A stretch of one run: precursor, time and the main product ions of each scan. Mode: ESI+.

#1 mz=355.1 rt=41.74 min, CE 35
267.0 : 100
284.9 : 16
337.1 : 6
339.0 : 4

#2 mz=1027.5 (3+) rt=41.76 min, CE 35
1240.0 : 100
1009.5 : 98
1283.8 : 97
961.0 : 65
977.5 : 49
1010.4 : 46
917.3 : 40
939.4 : 40
1292.1 : 33
1006.0 : 30
1248.1 : 29
1291.1 : 28
881.0 : 28
1270.6 : 27

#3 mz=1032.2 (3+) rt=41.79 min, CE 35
1290.7 : 100
1247.3 : 82
982.3 : 41
1203.8 : 38
1281.8 : 28
1013.9 : 22
1238.2 : 18
1147.4 : 14
1166.6 : 13
602.2 : 13
515.5 : 13
1425.3 : 13
1069.1 : 10
1012.9 : 9

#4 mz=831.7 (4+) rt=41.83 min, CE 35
818.7 : 100
1001.6 : 74
758.5 : 58
773.2 : 52
1002.3 : 46
1058.4 : 43
759.7 : 36
816.7 : 29
596.7 : 28
780.8 : 27
798.2 : 23
1069.3 : 22
815.6 : 22
813.8 : 21

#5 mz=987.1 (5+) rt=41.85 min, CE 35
1242.8 : 100
932.3 : 99
1080.2 : 55
967.8 : 39
1242.2 : 36
1236.9 : 23
927.9 : 22
1207.5 : 22
1013.4 : 20
911.2 : 20
1051.2 : 15
1200.9 : 15
848.1 : 12
1113.6 : 12

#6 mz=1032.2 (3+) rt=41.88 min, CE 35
1291.1 : 100
1247.4 : 52
982.4 : 30
1282.0 : 25
1204.0 : 21
1375.0 : 15
515.4 : 14
1014.2 : 13
944.6 : 13
976.3 : 12
1147.2 : 11
1238.5 : 11
602.3 : 8
1015.0 : 8

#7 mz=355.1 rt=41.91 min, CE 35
267.0 : 100
284.9 : 14
337.0 : 6
339.2 : 4

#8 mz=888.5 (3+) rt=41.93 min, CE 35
1009.3 : 100
1065.9 : 64
1008.6 : 62
877.1 : 51
951.4 : 49
1065.2 : 40
871.2 : 34
1116.4 : 32
1085.6 : 28
758.5 : 26
1201.6 : 24
780.3 : 23
952.3 : 23
1142.5 : 22

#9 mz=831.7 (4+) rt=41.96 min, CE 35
818.7 : 100
1058.3 : 53
1001.6 : 52
758.5 : 52
773.3 : 51
1002.3 : 43
759.7 : 39
816.6 : 37
780.4 : 35
1108.8 : 21
653.3 : 21
1069.5 : 20
932.6 : 20
760.8 : 20

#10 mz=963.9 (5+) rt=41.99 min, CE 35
1203.8 : 100
1204.5 : 96
903.4 : 47
1152.2 : 46
1147.7 : 26
746.7 : 14
1172.2 : 14
1308.7 : 11
911.8 : 11
653.7 : 10
1171.3 : 9
1270.8 : 9
1076.4 : 8
938.0 : 7

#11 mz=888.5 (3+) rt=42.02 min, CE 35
1008.9 : 100
1065.5 : 54
951.5 : 49
876.7 : 40
871.4 : 35
877.5 : 33
1115.9 : 30
1085.4 : 24
1009.9 : 20
870.4 : 18
1201.4 : 18
690.4 : 18
1116.9 : 17
780.6 : 16

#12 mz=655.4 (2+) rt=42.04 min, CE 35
637.8 : 100
636.9 : 64
645.9 : 50
638.5 : 50
633.4 : 36
618.9 : 28
596.9 : 25
612.4 : 23
541.2 : 22
610.9 : 22
602.3 : 22
641.0 : 22
634.9 : 22
591.2 : 21

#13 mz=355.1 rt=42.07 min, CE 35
267.0 : 100
284.8 : 15
337.0 : 5
339.2 : 4

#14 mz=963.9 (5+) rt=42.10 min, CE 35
1204.0 : 100
1151.9 : 24
903.3 : 21
911.2 : 11
1171.5 : 9
746.5 : 8
1147.6 : 7
1126.6 : 7
946.1 : 7
1076.3 : 5
1308.9 : 5
941.5 : 5
1155.0 : 5
1180.4 : 5

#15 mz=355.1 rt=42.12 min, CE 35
267.0 : 100
284.9 : 16
337.1 : 6

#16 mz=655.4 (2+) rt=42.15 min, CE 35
637.2 : 100
638.2 : 25
646.0 : 23
645.1 : 22
618.9 : 21
609.4 : 15
627.2 : 14
611.2 : 13
644.0 : 12
1133.6 : 12
636.3 : 11
582.8 : 11
597.2 : 11
327.4 : 10

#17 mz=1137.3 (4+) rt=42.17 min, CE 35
1445.3 : 100
1669.6 : 31
1352.8 : 28
1670.5 : 28
1113.6 : 27
1079.8 : 20
1084.4 : 18
1353.6 : 17
1108.9 : 16
1426.1 : 13
1180.1 : 13
1218.2 : 12
1319.0 : 11
1265.8 : 10

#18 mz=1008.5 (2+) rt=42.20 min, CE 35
836.8 : 100
951.7 : 71
932.5 : 62
1227.2 : 53
1045.6 : 51
1201.7 : 48
971.5 : 47
951.1 : 37
991.4 : 31
845.6 : 28
758.5 : 27
1202.8 : 24
1046.7 : 24
933.6 : 23

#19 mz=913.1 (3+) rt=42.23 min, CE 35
816.0 : 100
869.4 : 79
845.7 : 76
1232.5 : 55
778.4 : 47
997.4 : 44
863.6 : 29
840.0 : 21
1061.3 : 21
1125.5 : 20
784.4 : 18
1175.9 : 14
1268.0 : 12
790.5 : 11

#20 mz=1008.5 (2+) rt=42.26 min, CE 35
836.9 : 100
951.9 : 63
932.6 : 61
951.1 : 61
1227.5 : 59
1201.9 : 55
1045.7 : 46
971.5 : 36
758.5 : 32
845.5 : 27
933.7 : 26
1046.7 : 26
991.6 : 23
1084.7 : 21

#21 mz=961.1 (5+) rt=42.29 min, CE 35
1204.1 : 100
1027.8 : 50
1148.5 : 41
1204.9 : 28
903.4 : 27
1120.1 : 18
1149.1 : 18
1144.4 : 18
1321.1 : 16
938.7 : 14
1173.6 : 12
1151.6 : 11
943.6 : 11
928.4 : 11

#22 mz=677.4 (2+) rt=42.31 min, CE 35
659.3 : 100
658.4 : 40
633.3 : 22
648.7 : 22
664.5 : 20
668.4 : 19
1089.7 : 19
630.8 : 18
437.5 : 18
465.0 : 18
655.2 : 15
665.7 : 15
327.3 : 12
782.8 : 12

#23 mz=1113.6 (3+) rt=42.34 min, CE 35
1437.7 : 100
1438.6 : 73
1201.5 : 57
1429.2 : 24
951.3 : 23
836.9 : 21
1095.3 : 20
932.6 : 19
1045.5 : 18
999.0 : 18
1250.3 : 18
1038.4 : 17
1258.8 : 15
1204.5 : 12

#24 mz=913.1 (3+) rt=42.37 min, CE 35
816.0 : 100
845.7 : 79
869.4 : 77
778.4 : 49
1232.6 : 48
997.4 : 41
863.6 : 35
839.9 : 25
784.4 : 23
1061.3 : 20
1125.4 : 20
790.7 : 16
1175.9 : 14
822.0 : 10

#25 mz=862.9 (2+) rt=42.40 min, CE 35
797.5 : 100
715.6 : 80
991.7 : 60
515.4 : 60
828.6 : 51
1106.7 : 49
1336.7 : 40
402.5 : 36
1235.7 : 35
1323.6 : 35
808.5 : 32
628.5 : 29
845.3 : 29
734.3 : 28

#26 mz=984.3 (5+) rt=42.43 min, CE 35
932.4 : 100
1242.8 : 99
1080.3 : 36
928.2 : 19
1193.5 : 19
1197.4 : 18
1113.2 : 16
967.5 : 16
1236.9 : 15
966.3 : 13
1013.5 : 13
1242.1 : 12
927.5 : 11
1051.1 : 10

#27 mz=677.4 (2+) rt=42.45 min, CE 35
659.2 : 100
658.4 : 72
633.7 : 64
631.2 : 54
465.2 : 53
648.3 : 46
659.9 : 44
782.3 : 42
1177.6 : 35
580.1 : 35
903.7 : 33
650.9 : 30
665.9 : 25
239.1 : 23

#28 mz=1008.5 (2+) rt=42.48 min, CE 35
951.3 : 100
836.8 : 97
932.5 : 82
1227.2 : 63
1201.8 : 61
1226.5 : 58
1237.7 : 54
991.0 : 51
971.5 : 50
1045.7 : 49
942.6 : 30
1084.7 : 29
758.6 : 26
1314.8 : 26

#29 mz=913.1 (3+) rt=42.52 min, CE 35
816.0 : 100
869.4 : 82
845.7 : 75
778.3 : 52
1232.5 : 51
863.6 : 33
839.9 : 27
784.4 : 23
997.0 : 22
997.7 : 22
1061.3 : 20
1176.0 : 15
940.7 : 15
1268.1 : 13

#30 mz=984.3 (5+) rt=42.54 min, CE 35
1242.7 : 100
932.3 : 74
1080.1 : 32
1197.5 : 19
1113.2 : 18
1013.5 : 17
1193.5 : 15
1051.2 : 14
1080.8 : 12
1176.6 : 11
928.6 : 11
927.6 : 10
967.5 : 10
968.2 : 9

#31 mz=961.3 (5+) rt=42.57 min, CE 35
1204.1 : 100
903.4 : 30
1027.6 : 28
1120.0 : 22
1204.8 : 21
1148.8 : 20
1144.1 : 20
1168.8 : 18
1028.2 : 16
1084.4 : 13
938.9 : 11
1166.7 : 10
942.9 : 10
1148.0 : 10

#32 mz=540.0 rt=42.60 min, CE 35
210.1 : 100
521.3 : 58
522.3 : 38
426.1 : 16
328.6 : 12
177.1 : 11
481.1 : 10
511.1 : 8
504.1 : 8
425.4 : 7
519.9 : 7
523.2 : 7
483.0 : 6
406.1 : 6

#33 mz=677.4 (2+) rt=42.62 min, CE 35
659.3 : 100
648.5 : 38
668.6 : 26
633.3 : 22
465.3 : 20
1089.6 : 20
641.2 : 19
630.8 : 18
782.4 : 17
371.4 : 16
563.3 : 15
658.2 : 15
450.3 : 14
349.3 : 13

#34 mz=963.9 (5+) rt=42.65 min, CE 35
1204.2 : 100
1152.2 : 29
903.5 : 26
1147.8 : 15
1205.1 : 9
911.1 : 7
1171.9 : 6
1270.9 : 6
946.5 : 5
1172.7 : 5
1176.5 : 5
1083.7 : 5
1155.1 : 5
1076.6 : 4

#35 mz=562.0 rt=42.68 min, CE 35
418.0 : 100
337.9 : 27
544.1 : 27
384.1 : 24
543.3 : 24
502.1 : 16
232.1 : 15
336.1 : 14
545.1 : 14
352.1 : 14
265.0 : 13
441.9 : 13
266.1 : 11
501.4 : 9

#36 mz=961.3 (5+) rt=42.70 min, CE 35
1204.0 : 100
1027.6 : 39
1148.5 : 28
903.5 : 26
1143.6 : 14
1084.3 : 11
1119.7 : 11
1204.9 : 11
902.6 : 11
943.6 : 10
928.4 : 10
942.8 : 10
1123.0 : 9
911.3 : 9

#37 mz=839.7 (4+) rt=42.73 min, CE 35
826.0 : 100
821.8 : 65
770.6 : 55
758.6 : 50
808.1 : 40
860.5 : 33
764.9 : 27
1016.3 : 26
820.8 : 26
808.8 : 25
998.6 : 25
1059.9 : 22
802.8 : 22
1299.0 : 18

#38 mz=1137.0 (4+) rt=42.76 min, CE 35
1445.2 : 100
1445.9 : 87
1353.2 : 52
1669.8 : 42
1084.2 : 32
1319.4 : 28
1113.5 : 28
1114.3 : 25
1119.4 : 24
1426.8 : 24
1218.6 : 24
1242.1 : 24
1425.9 : 22
1670.7 : 21

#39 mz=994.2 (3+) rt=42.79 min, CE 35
1291.1 : 100
1247.6 : 39
1204.1 : 22
1282.0 : 20
976.4 : 11
401.5 : 6
950.5 : 6
977.6 : 5
1238.5 : 5
488.3 : 5
944.7 : 4
1247.0 : 4
982.4 : 4
1147.2 : 4

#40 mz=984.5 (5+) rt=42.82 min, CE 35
1243.0 : 100
932.4 : 89
1080.4 : 48
967.9 : 23
1242.4 : 23
1013.5 : 18
966.8 : 18
1197.6 : 18
1193.5 : 16
911.3 : 14
1113.3 : 10
927.9 : 10
1237.2 : 8
1156.1 : 8

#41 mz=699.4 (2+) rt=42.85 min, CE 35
681.6 : 100
680.7 : 69
1133.6 : 34
662.7 : 32
678.7 : 32
327.3 : 30
684.5 : 28
646.3 : 26
677.4 : 24
563.1 : 24
690.2 : 24
655.3 : 22
679.4 : 20
611.2 : 19

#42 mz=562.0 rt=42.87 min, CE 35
418.1 : 100
544.0 : 26
338.1 : 22
502.1 : 19
352.0 : 19
384.2 : 18
232.0 : 16
336.1 : 13
265.0 : 12
543.1 : 11
266.1 : 10
442.1 : 8
545.1 : 6
200.0 : 5

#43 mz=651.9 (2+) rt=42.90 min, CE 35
1102.8 : 100
874.6 : 67
633.2 : 66
634.1 : 59
559.3 : 52
446.3 : 50
987.6 : 33
857.5 : 33
839.5 : 30
759.5 : 29
672.6 : 25
1057.5 : 24
744.3 : 24
726.4 : 22

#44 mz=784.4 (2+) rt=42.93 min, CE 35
1121.7 : 100
717.5 : 74
830.5 : 42
554.4 : 40
851.5 : 36
977.5 : 32
1014.5 : 27
1064.7 : 27
1234.7 : 26
1143.5 : 23
691.5 : 23
766.5 : 20
425.2 : 19
1103.7 : 19

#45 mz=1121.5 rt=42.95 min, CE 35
1103.7 : 100
1104.6 : 55
1103.1 : 37
1086.6 : 27
425.4 : 22
1091.6 : 20
1085.8 : 16
977.6 : 15
1099.3 : 14
1073.4 : 12
1056.3 : 12
679.3 : 11
1046.5 : 10
1095.3 : 8

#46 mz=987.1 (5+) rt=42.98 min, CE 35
1242.9 : 100
932.5 : 77
1080.1 : 21
1201.2 : 21
1242.2 : 17
967.5 : 17
911.2 : 16
1080.9 : 16
1113.4 : 15
1207.5 : 15
927.9 : 14
968.4 : 13
1051.2 : 12
1236.9 : 11

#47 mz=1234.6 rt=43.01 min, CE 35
1216.7 : 100
1201.0 : 32
1080.2 : 30
1215.7 : 29
1198.4 : 28
1080.9 : 28
1203.3 : 23
1173.2 : 23
1156.1 : 21
1205.0 : 21
1181.2 : 19
1206.5 : 16
1194.0 : 15
792.5 : 15

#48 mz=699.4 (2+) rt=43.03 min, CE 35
681.2 : 100
682.3 : 30
677.0 : 28
653.1 : 22
689.9 : 17
678.9 : 16
680.6 : 16
360.3 : 15
639.9 : 14
638.7 : 14
670.9 : 13
667.0 : 12
635.9 : 12
533.1 : 12

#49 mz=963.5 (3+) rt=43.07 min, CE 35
1418.6 : 100
736.0 : 97
1121.6 : 72
534.3 : 71
1178.4 : 67
1292.3 : 41
647.4 : 37
727.5 : 34
1401.5 : 31
1358.0 : 31
945.6 : 29
1122.2 : 26
886.6 : 25
771.4 : 24

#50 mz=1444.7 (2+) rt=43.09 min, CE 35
1470.8 : 100
1418.6 : 59
1542.0 : 44
1401.7 : 43
1217.7 : 25
1471.9 : 22
1400.7 : 22
1427.4 : 21
1412.8 : 18
1102.7 : 18
1419.6 : 18
1671.7 : 17
534.4 : 17
1384.0 : 17

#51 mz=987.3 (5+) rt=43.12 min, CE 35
1242.9 : 100
932.4 : 73
1080.3 : 46
967.8 : 21
1201.1 : 18
927.9 : 17
1207.5 : 16
1236.9 : 15
1113.5 : 12
1242.2 : 12
911.3 : 10
1013.3 : 10
1074.3 : 9
968.6 : 9

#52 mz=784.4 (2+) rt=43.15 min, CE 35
1121.6 : 100
717.5 : 82
554.4 : 49
1122.7 : 47
572.4 : 45
830.5 : 43
851.3 : 40
977.5 : 33
1064.6 : 28
425.2 : 27
1234.6 : 25
1014.4 : 24
691.6 : 23
718.5 : 22

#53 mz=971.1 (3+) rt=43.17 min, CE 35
953.3 : 100
1214.5 : 62
1349.8 : 61
948.4 : 55
951.0 : 51
1132.1 : 47
1131.1 : 38
1169.4 : 35
1013.2 : 34
1120.0 : 32
736.0 : 31
1051.7 : 28
943.5 : 28
1151.2 : 28

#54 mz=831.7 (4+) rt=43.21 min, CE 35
818.8 : 100
1001.6 : 91
758.5 : 54
773.2 : 54
1002.3 : 47
780.3 : 41
1058.2 : 36
814.4 : 34
817.9 : 33
816.7 : 30
759.7 : 30
653.3 : 28
1283.9 : 26
1069.2 : 23

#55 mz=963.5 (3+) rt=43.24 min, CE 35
1204.1 : 100
736.0 : 53
1418.6 : 45
1152.1 : 35
1178.8 : 33
736.7 : 33
534.4 : 30
1122.3 : 28
1419.6 : 26
946.3 : 21
903.5 : 17
1292.4 : 17
1358.0 : 17
771.7 : 15

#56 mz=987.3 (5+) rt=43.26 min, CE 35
1242.9 : 100
932.5 : 92
1242.3 : 30
928.0 : 30
1080.0 : 23
1207.6 : 23
1080.7 : 22
931.9 : 21
1201.2 : 19
968.2 : 15
967.5 : 15
1013.9 : 14
911.2 : 13
969.3 : 13

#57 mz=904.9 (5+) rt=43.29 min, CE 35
1094.3 : 100
1066.1 : 14
882.1 : 13
858.5 : 11
1038.0 : 11
887.0 : 10
1138.2 : 9
854.1 : 9
1144.3 : 8
1334.2 : 8
1090.0 : 7
886.1 : 7
977.6 : 7
884.1 : 7

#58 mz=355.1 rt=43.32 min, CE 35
267.0 : 100
285.0 : 14
337.1 : 5
339.3 : 3

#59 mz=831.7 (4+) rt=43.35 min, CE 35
1001.6 : 100
818.9 : 93
818.3 : 92
758.5 : 89
1058.4 : 80
1002.4 : 78
773.1 : 56
760.5 : 55
814.4 : 52
759.5 : 43
1060.7 : 42
817.1 : 41
596.7 : 40
798.5 : 40

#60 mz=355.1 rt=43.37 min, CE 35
267.0 : 100
284.9 : 15
337.1 : 4
339.1 : 4

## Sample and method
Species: Homo sapiens
Mass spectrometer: Thermo LTQ XL
Material: sweat
Treatment: exercise on treadmill
Method: gel loaded with 2ug_Protein
Fraction: gel slice A
Sample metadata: chromatography: Reversed phase; Easy-Spray PepMap 50µm x 150µm, 100Å, 2µm
Project: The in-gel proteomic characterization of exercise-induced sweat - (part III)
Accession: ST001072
